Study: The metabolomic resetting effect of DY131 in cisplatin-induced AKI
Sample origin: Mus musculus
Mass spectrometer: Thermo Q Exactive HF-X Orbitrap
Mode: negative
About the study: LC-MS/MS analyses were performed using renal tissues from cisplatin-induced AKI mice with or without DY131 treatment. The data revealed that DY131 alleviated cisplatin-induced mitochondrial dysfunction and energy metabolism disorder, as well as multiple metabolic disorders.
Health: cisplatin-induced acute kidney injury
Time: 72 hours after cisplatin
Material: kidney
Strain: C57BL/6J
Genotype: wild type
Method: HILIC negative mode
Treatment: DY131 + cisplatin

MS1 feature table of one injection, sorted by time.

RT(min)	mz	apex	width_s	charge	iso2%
0.14	118.040	3.2e4	16	-	-
0.15	391.286	1.8e4	11	-	-
0.20	104.034	1.2e4	8	-	-
0.20	347.037	1.2e4	6	-	-
0.22	87.007	1.3e5	10	-	-
0.22	192.066	1.9e4	7	-	-
0.25	108.030	1.6e4	9	-	-
0.27	253.217	1.9e4	7	-	-
0.28	142.019	5.6e4	6	-	-
0.28	90.027	2.5e4	6	-	-
0.30	149.001	2.0e4	9	-	-
0.31	223.019	1.8e4	6	-	-
0.31	253.092	1.5e4	8	-	-
0.33	91.029	2.8e4	9	-	-
0.33	241.217	2.5e4	17	-	-
0.34	280.997	1.7e4	10	-	-
0.44	96.959	2.5e5	13	-	-
0.53	196.975	1.9e5	5	-	-
0.53	139.937	9.4e4	4	-	-
0.54	154.036	1.7e5	4	-	-
0.56	130.943	2.0e5	5	-	-
0.74	111.019	2.3e5	8	-	-
0.74	166.993	1.6e5	14	-	-
0.78	496.247	2.3e5	6	-	-
0.80	135.044	1.8e5	10	-	-
0.80	155.960	1.4e5	16	-	-
0.80	163.017	1.0e5	4	-	-
0.81	126.935	1.6e5	4	-	-
0.81	187.041	7.0e4	27	-	-
0.83	188.019	2.2e5	3	-	-
0.83	185.154	1.8e5	3	-	-
0.83	96.959	1.8e5	26	-	-
0.83	139.937	1.7e5	9	-	-
0.83	481.100	6.2e4	4	-	-
0.86	225.007	1.8e5	5	-	-
0.86	319.227	1.0e5	4	-	-
0.86	179.996	5.6e4	7	-	-
0.87	213.149	9.0e4	10	-	-
0.87	350.965	4.1e4	6	-	-
0.89	172.024	2.6e5	10	-	-
